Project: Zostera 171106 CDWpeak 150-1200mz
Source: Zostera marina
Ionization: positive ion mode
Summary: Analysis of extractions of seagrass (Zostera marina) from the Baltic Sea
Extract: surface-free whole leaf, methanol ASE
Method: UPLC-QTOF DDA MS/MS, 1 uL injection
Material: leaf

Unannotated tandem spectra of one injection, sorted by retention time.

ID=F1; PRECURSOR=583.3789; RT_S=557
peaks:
151.075 2460
157.101 2811
165.093 4572
167.107 2089
175.150 2252
181.081 2740
181.120 2158
183.115 1900
199.133 1955
199.147 2053
208.154 1393
211.162 1347
215.140 2043
221.150 10000
221.162 6056
222.157 2157
223.150 1462
231.145 1787
233.151 2089
247.149 2345
261.178 2578
279.216 2276
287.191 1884
336.257 1672
403.305 1996
508.398 1950
566.411 1347
583.383 1768
END

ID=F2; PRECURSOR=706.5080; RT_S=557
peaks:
169.047 467
311.294 1020
318.130 563
319.769 486
377.301 582
377.324 534
428.331 1519
428.348 1648
429.345 1068
441.188 525
446.312 706
446.354 10000
447.330 925
447.347 630
447.370 639
449.288 706
458.134 534
478.346 973
480.363 1678
481.360 858
496.363 1719
496.389 666
497.353 534
498.401 744
499.404 773
595.282 525
600.818 849
602.490 1956
END

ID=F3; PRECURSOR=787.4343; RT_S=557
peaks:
184.074 2562
199.142 2179
274.161 1798
305.300 2125
335.256 2070
415.160 1798
421.340 1798
464.096 2343
473.424 1743
479.370 1743
494.289 1688
496.267 2343
498.222 2507
508.263 2103
520.283 10000
520.305 6122
531.481 1688
536.283 3432
537.287 2125
543.242 2179
583.495 1852
599.287 1743
607.972 2398
622.452 1743
624.436 2507
627.402 2234
656.633 1743
746.604 4194
END

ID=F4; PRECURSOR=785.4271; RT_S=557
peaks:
161.135 706
263.296 1090
274.012 783
287.160 722
291.191 737
296.260 1381
315.194 722
411.316 676
491.262 2287
491.294 1243
492.261 1538
492.281 3462
493.297 869
497.324 706
502.360 676
507.262 4035
508.272 1013
519.296 10000
519.326 1539
520.286 1059
520.308 3260
533.266 2657
533.295 2871
534.257 1961
534.284 3409
535.286 2010
623.420 691
683.603 875
END

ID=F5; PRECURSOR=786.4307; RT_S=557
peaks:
201.153 1142
243.080 1237
261.147 1205
271.192 1142
475.900 1808
491.276 3489
507.245 2918
507.267 3140
508.243 1332
519.291 10000
519.308 4997
519.331 1300
520.057 1142
520.278 1205
520.303 4126
529.400 1300
534.287 1490
534.309 1332
535.268 1490
535.289 2309
535.331 1427
545.406 1839
611.159 1046
620.340 1046
623.421 1870
623.452 1142
728.619 1427
786.433 1649
END

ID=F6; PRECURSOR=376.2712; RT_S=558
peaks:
153.125 3924
193.036 2943
225.160 4121
234.166 3532
256.237 4708
266.206 2845
315.255 8143
320.194 3293
322.207 3826
322.283 3337
335.254 4318
336.266 2845
337.169 3727
337.261 2845
338.347 3337
339.159 10000
345.109 3727
361.259 3532
361.292 3629
362.258 5819
END

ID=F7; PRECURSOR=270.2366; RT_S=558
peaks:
158.154 10000
158.165 1339
228.232 1272
END

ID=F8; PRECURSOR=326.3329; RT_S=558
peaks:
215.892 746
243.886 10000
244.878 440
244.888 1195
245.880 3547
246.882 771
284.296 523
285.105 483
END

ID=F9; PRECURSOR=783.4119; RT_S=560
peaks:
169.161 788
251.140 803
267.794 788
287.156 1101
288.169 922
307.226 491
307.259 476
316.202 535
491.272 2215
492.268 697
498.401 550
505.202 639
505.241 3493
506.245 886
506.262 463
510.793 491
519.259 772
519.291 10000
519.305 4808
519.334 1287
520.297 6080
522.375 1085
533.272 1749
533.315 476
574.917 654
717.560 669
769.345 565
783.402 580
END

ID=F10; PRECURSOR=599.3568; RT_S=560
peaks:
155.105 3110
157.095 3243
158.112 2554
161.095 2733
165.091 8000
167.108 8678
171.115 2347
173.097 3220
173.131 2944
181.105 2949
183.120 2531
187.147 2370
199.120 3836
203.143 4280
207.138 3268
209.132 4305
211.148 4345
221.131 3257
221.151 10000
233.155 8068
235.151 3972
237.158 3251
249.164 3703
255.176 2391
281.193 2355
286.194 2370
352.236 3593
507.356 3025
END

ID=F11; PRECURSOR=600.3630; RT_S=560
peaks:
157.097 3715
157.105 3513
159.115 3994
160.088 3832
161.097 2307
161.133 2464
165.093 5216
167.105 10000
169.100 2599
173.094 2315
173.130 4781
185.133 3073
203.139 4349
209.133 5475
221.149 5080
221.158 5873
222.156 3073
223.144 3317
233.151 8135
263.175 3312
285.180 2229
299.211 2740
313.215 2359
352.256 2297
507.337 2770
507.365 2705
508.351 3246
508.371 2365
END

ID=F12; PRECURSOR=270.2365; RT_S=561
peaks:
158.145 1851
158.154 10000
159.146 1272
159.155 1219
161.131 1669
177.173 1934
215.181 1298
228.231 2602
231.102 1431
232.074 1219
233.117 1351
254.243 1563
256.230 1722
267.984 2040
END

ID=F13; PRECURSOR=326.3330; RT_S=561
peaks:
215.890 1030
243.886 10000
244.878 435
244.890 679
245.881 4087
246.879 441
285.107 685
326.335 715
END

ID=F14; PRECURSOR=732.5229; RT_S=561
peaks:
200.128 893
219.144 440
267.126 770
269.243 489
299.265 599
303.115 452
307.189 660
400.294 501
401.307 856
428.325 831
428.343 1072
446.358 949
448.372 404
472.382 562
504.363 526
522.372 611
522.411 623
560.428 636
573.907 404
600.517 477
627.511 709
628.505 10000
629.488 504
629.510 1963
629.541 623
629.995 404
630.528 440
691.289 428
END

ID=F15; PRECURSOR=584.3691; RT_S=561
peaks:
157.101 10000
159.081 4094
159.117 8105
167.106 8335
169.103 2764
171.116 4805
173.135 3086
175.145 3762
175.156 2222
183.114 2710
183.122 2522
185.132 5718
187.147 3665
189.127 2220
191.142 2362
195.118 3201
197.133 6978
199.148 6763
201.163 3433
209.134 4617
211.147 3704
221.135 4294
223.149 3208
233.157 6890
237.162 2268
255.173 9453
255.184 3972
365.245 2214
END

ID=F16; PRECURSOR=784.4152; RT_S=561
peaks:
173.133 3389
212.233 2570
228.903 2386
281.271 2386
288.165 2386
327.201 5597
394.164 2570
398.236 4128
433.366 6698
480.386 3946
498.368 3395
504.384 3763
519.292 8392
519.313 3077
519.341 3578
520.296 8077
522.381 10000
523.400 5046
524.388 2752
524.577 3027
531.396 3302
533.303 2661
536.285 2477
537.313 2845
555.107 3120
689.525 3395
694.960 3578
739.549 4678
END

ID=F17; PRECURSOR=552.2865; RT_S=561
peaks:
161.137 4306
221.162 9847
228.153 5076
233.104 6306
251.076 4154
261.118 6463
287.281 3999
338.718 5848
365.251 8770
379.208 4306
393.245 4306
412.138 5076
423.236 6540
423.267 4616
424.247 9385
437.181 5386
464.475 5076
469.922 5539
479.315 7693
496.256 5691
507.359 6768
508.347 5386
509.362 6153
513.333 6153
513.362 4461
515.267 10000
538.324 4154
539.413 5076
END

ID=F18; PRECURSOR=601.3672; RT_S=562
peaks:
151.109 3908
155.101 3449
157.104 6529
159.113 7817
160.124 3526
167.099 6563
167.108 8306
171.113 7906
171.119 4945
173.129 3884
175.143 3602
182.130 5365
183.121 4087
187.142 5520
195.118 3681
197.128 10000
197.137 3602
199.148 3602
201.125 6439
209.130 7569
221.153 4521
222.166 4828
233.149 4253
286.842 3602
441.334 4521
488.340 3373
530.370 4907
582.892 3757
END

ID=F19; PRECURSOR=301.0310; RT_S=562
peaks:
171.118 8238
181.097 7845
182.123 4705
199.137 6470
205.199 7453
208.061 4902
217.100 7060
217.886 10000
218.027 5098
219.024 5491
225.121 8238
249.162 5098
261.115 4902
262.104 5688
262.178 5688
264.094 6863
271.154 4902
281.811 4705
END

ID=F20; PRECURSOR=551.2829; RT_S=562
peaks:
178.002 5203
179.112 3163
183.123 3774
185.134 3366
195.103 6834
221.114 3266
256.243 3774
271.081 3674
298.319 2960
313.184 6834
321.205 4183
376.264 3366
379.207 5000
384.197 3877
408.459 4080
423.261 9097
435.183 3266
438.192 2960
461.319 3877
491.012 3366
492.397 3163
496.272 3366
507.344 8160
511.236 10000
511.263 3060
513.236 4183
513.271 3060
535.039 3266
END

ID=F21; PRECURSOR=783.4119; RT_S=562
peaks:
287.162 2805
345.123 943
414.295 765
444.746 765
449.227 1810
480.383 969
491.272 1810
504.364 1085
504.722 1352
505.229 1701
505.248 2445
506.254 1198
519.295 10000
519.322 8123
520.301 2680
520.319 1101
521.762 943
522.385 2998
523.391 1631
527.359 1020
530.446 918
531.317 867
535.284 1020
607.751 867
610.966 790
611.540 994
695.553 948
761.545 943
END

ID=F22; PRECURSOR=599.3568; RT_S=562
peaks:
159.112 7221
160.090 5330
161.101 3771
163.110 3771
167.103 7049
169.102 5823
171.122 5065
173.092 4264
185.137 5656
197.141 4590
199.144 6149
203.137 6562
209.132 4837
221.147 7757
221.159 6882
223.150 5083
224.151 5083
233.153 10000
247.166 4673
273.163 5246
281.186 6593
299.206 3854
358.279 4181
365.207 4264
387.262 4017
418.308 4427
438.275 4017
599.359 8792
END

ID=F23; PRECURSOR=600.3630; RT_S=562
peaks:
157.101 2122
159.120 3396
160.089 2548
163.110 2917
165.091 3159
167.106 10000
171.120 2546
181.124 5329
187.151 3773
195.121 2829
197.137 2976
203.146 4893
209.141 8196
221.153 4859
222.146 2452
269.189 2122
273.179 2359
299.204 2311
309.274 3867
347.240 2217
354.188 3442
375.274 3066
389.247 2217
431.300 2169
487.358 2877
563.377 3159
563.493 2452
582.417 2877
END

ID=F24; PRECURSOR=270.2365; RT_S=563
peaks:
158.146 3888
158.155 10000
158.163 2484
159.150 1410
165.154 1484
227.132 2004
229.237 1373
230.252 2183
232.106 1447
256.048 1522
END

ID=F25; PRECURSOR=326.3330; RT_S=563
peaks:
215.885 473
215.893 852
217.891 597
243.886 10000
244.889 662
245.881 4416
246.881 749
END

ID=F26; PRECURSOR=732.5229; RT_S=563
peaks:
153.115 691
183.207 669
265.268 863
291.279 1554
293.213 1036
337.211 799
339.321 907
361.203 842
377.308 820
419.291 1317
428.333 1381
446.341 2051
446.361 950
447.354 993
474.384 928
522.391 1058
524.408 971
551.492 1058
590.103 842
627.479 1338
627.517 2619
628.495 10000
628.523 5736
629.481 863
629.504 2848
629.521 1477
672.476 799
672.506 1317
END

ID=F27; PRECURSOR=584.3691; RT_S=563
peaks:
157.103 7593
165.044 5444
167.106 7090
173.128 10000
173.136 8960
175.151 6836
177.118 6201
184.133 6836
199.135 7974
203.108 8735
203.145 7344
210.134 5571
211.143 9619
221.146 5444
225.169 7593
237.165 8354
239.146 5571
241.197 9116
250.171 7217
255.172 8735
261.169 8555
285.283 7720
311.240 6455
317.234 9819
425.212 6455
477.299 7720
507.361 6201
527.268 5571
END

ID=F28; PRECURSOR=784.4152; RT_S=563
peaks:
160.116 382
243.209 347
277.186 564
287.160 2020
288.161 321
303.076 460
335.256 399
350.264 408
353.237 443
420.978 495
480.378 972
491.251 338
505.238 833
505.252 1321
506.242 755
516.443 312
519.266 941
519.293 10000
519.322 2428
520.301 1932
521.313 903
522.351 321
523.390 1128
533.275 364
539.399 347
621.439 773
634.443 356
652.233 399
END

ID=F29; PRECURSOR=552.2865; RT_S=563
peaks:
152.085 2972
163.108 2766
212.147 5943
222.122 4609
231.094 3380
336.230 2766
339.196 7234
339.206 3715
343.246 4506
366.032 3072
367.216 3686
375.179 3278
381.244 5738
384.196 6967
385.178 2869
386.245 4098
407.810 2869
440.229 5841
492.383 3892
503.087 4506
505.402 5635
507.389 2972
511.240 6041
511.271 4506
512.260 2869
513.227 10000
513.246 7373
513.302 3278
END

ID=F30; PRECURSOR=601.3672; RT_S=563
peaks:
159.117 3751
164.123 10000
165.093 3560
171.079 5385
171.120 3462
173.135 5483
179.080 8941
199.137 3655
203.140 3560
221.158 4135
225.075 3751
249.161 5924
252.191 5674
263.183 4520
286.193 4845
287.202 5385
298.340 4231
309.294 3846
310.228 4329
319.215 7502
323.309 6538
352.233 3751
355.239 4231
385.379 4231
529.366 4135
557.434 3462
567.371 5963
586.546 5289
END

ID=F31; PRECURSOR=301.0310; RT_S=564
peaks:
175.093 8368
183.119 5305
187.014 5103
190.864 5103
219.171 4489
220.121 5511
231.174 10000
243.034 4284
258.114 5716
260.139 6121
END

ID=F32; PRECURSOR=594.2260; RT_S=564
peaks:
533.256 10000
534.258 3412
535.260 475
END

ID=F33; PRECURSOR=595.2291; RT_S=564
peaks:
534.258 10000
535.262 1711
END

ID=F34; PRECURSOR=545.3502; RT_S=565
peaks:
187.137 3163
250.093 2574
256.240 2426
283.279 2426
299.149 2133
305.250 2133
312.158 4632
319.153 4484
334.233 1912
347.236 2279
377.123 1986
397.298 3371
397.331 2426
411.113 2279
419.266 3529
419.280 7832
443.793 2500
446.358 10000
447.209 2207
447.339 3089
455.318 2207
486.395 2133
488.365 4045
503.433 2500
507.317 6032
545.349 4392
END

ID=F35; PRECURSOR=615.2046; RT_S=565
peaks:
174.136 712
184.087 404
203.147 506
214.134 463
221.152 463
282.187 641
283.258 618
287.202 428
290.202 428
299.202 428
304.184 368
309.330 582
310.126 392
379.245 522
401.272 487
417.272 368
447.251 356
487.403 392
527.217 439
539.248 10000
540.236 1375
540.259 1808
541.234 511
541.254 807
547.332 629
549.461 356
574.336 998
575.338 404
END

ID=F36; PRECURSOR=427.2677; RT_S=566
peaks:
179.099 209
251.097 268
301.140 233
309.281 2786
310.281 448
311.295 10000
312.302 1245
354.220 291
367.241 262
373.228 213
373.255 209
387.130 238
387.340 209
388.296 274
392.324 285
427.273 966
END

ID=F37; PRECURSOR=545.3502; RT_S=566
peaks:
160.986 1159
176.995 1917
241.193 1471
255.243 5172
257.093 2363
293.207 1350
299.158 1159
323.165 1203
329.216 2496
369.272 1560
378.287 1293
391.252 1293
397.292 2540
405.271 1604
419.265 5555
419.281 10000
424.160 1516
428.283 1248
446.362 4102
473.342 2586
486.401 1927
488.390 3075
495.354 1560
497.212 1738
499.374 1917
511.446 1604
533.860 1293
545.357 3187
END

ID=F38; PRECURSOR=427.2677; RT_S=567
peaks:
301.133 359
307.271 270
309.280 3022
309.298 392
310.279 338
310.290 594
311.294 10000
312.300 695
371.301 210
385.263 254
385.285 237
387.095 309
389.194 425
390.197 204
392.339 204
404.465 232
410.432 204
419.508 292
END

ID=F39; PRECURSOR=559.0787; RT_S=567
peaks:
245.161 9768
433.303 6629
464.476 10000
524.422 7092
END

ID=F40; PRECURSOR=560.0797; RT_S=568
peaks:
171.141 3989
261.151 4957
281.297 4594
282.280 7859
349.161 5080
413.291 7254
433.286 10000
451.148 5562
492.333 4112
512.541 6167
518.334 3989
521.368 7134
524.413 5080
END

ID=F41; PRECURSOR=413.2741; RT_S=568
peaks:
269.980 1690
297.285 2553
341.271 6028
371.161 3035
372.263 1317
373.121 1603
375.127 1518
375.297 2206
383.260 1743
383.280 10000
383.301 1346
397.426 1346
413.279 5460
END

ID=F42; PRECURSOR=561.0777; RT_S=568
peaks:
167.014 3807
231.135 4197
281.289 4546
281.298 4156
282.278 4428
282.297 5207
291.195 3575
336.112 4663
359.219 3884
391.205 3109
405.267 7460
433.267 2953
433.300 10000
441.807 6060
475.214 3653
493.360 3341
495.350 3498
519.269 4428
523.311 2875
559.426 4586
END

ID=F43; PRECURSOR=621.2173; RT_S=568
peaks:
533.258 857
534.266 364
561.252 10000
562.245 1775
562.266 2053
563.269 570
565.357 347
565.382 287
566.369 250
589.246 346
593.278 2219
594.271 578
594.293 434
END

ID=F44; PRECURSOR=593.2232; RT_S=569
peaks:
222.266 2756
283.269 4369
310.331 2519
365.157 1614
387.263 1536
447.239 1733
447.299 2361
447.320 3066
448.322 2125
449.278 1547
449.294 3460
463.307 10000
479.381 1574
502.209 1890
523.337 2284
531.846 2047
533.256 8226
533.299 4763
533.318 2756
537.687 1536
547.395 1771
551.344 3851
551.356 1614
561.448 2087
567.312 3072
END

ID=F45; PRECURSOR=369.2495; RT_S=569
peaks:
161.134 10000
175.143 3700
175.152 2171
189.159 3683
203.169 2675
207.213 3101
215.183 2325
226.101 1512
229.198 2030
232.897 1589
233.230 1783
238.984 2610
243.215 5412
247.246 4459
255.174 4983
255.184 3220
257.239 5200
259.234 3488
267.005 2354
268.265 2209
287.267 2292
287.276 7658
299.278 2598
307.882 1589
313.293 3604
324.328 1900
350.225 3721
369.252 5487
END

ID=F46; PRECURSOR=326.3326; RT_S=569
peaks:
204.859 613
215.889 1485
243.886 10000
244.881 1373
245.883 3710
284.298 715
END

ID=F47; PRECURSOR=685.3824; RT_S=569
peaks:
211.194 412
307.174 440
309.289 894
341.016 710
342.019 564
355.072 550
376.317 509
381.279 481
407.245 426
423.315 412
423.335 660
429.100 852
443.249 591
460.288 453
477.010 440
494.340 894
513.372 453
517.417 784
580.362 577
625.403 440
643.262 10000
644.212 638
644.236 1223
644.271 1581
645.242 827
648.446 715
648.661 453
661.006 440
END

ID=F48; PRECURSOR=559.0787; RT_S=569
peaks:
161.137 3675
169.127 7351
240.757 5023
259.172 3431
281.287 10000
281.297 5241
295.158 3186
319.145 3920
320.227 2696
327.226 6740
335.287 3063
357.117 3186
381.318 2696
385.119 2819
424.326 3675
445.263 2941
460.257 4044
499.297 2696
514.562 3675
517.330 2819
521.352 4044
522.217 2696
522.401 7720
529.253 3186
530.224 4289
541.396 3431
END

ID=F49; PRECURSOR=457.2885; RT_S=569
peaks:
172.113 2799
181.045 1319
227.181 772
234.016 2831
257.000 1062
257.930 1415
271.713 772
283.321 1962
303.143 772
311.279 965
311.307 901
313.144 901
315.174 901
339.328 1094
358.167 1994
381.324 901
383.279 1827
385.293 1898
387.234 1062
398.272 868
399.303 836
415.260 1158
416.139 1030
416.274 933
417.279 3796
427.319 1190
452.552 1126
457.295 10000
END

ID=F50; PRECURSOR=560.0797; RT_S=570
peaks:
176.866 2685
198.150 3706
215.066 4632
221.225 3056
235.144 2409
245.156 3984
266.184 2593
281.302 8029
341.129 5741
347.066 2316
367.311 3428
369.310 4262
377.666 2870
378.407 10000
399.315 3613
411.308 2500
428.712 2593
445.286 2409
447.215 3148
457.899 3056
493.254 2778
494.017 3706
500.292 2870
518.276 2316
523.405 3148
535.323 2593
551.742 2593
END

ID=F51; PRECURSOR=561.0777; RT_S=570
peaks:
161.137 4731
172.112 5484
203.113 5700
206.030 3011
255.221 4516
281.292 10000
282.298 4947
345.213 5163
359.229 3227
369.242 3227
397.303 3011
403.235 4751
412.306 3227
425.337 5484
433.300 6666
434.300 4409
474.302 4300
475.253 3978
499.341 3227
514.387 5269
519.338 3011
521.321 4625
521.342 3119
525.443 4088
543.393 3872
559.433 6666
END
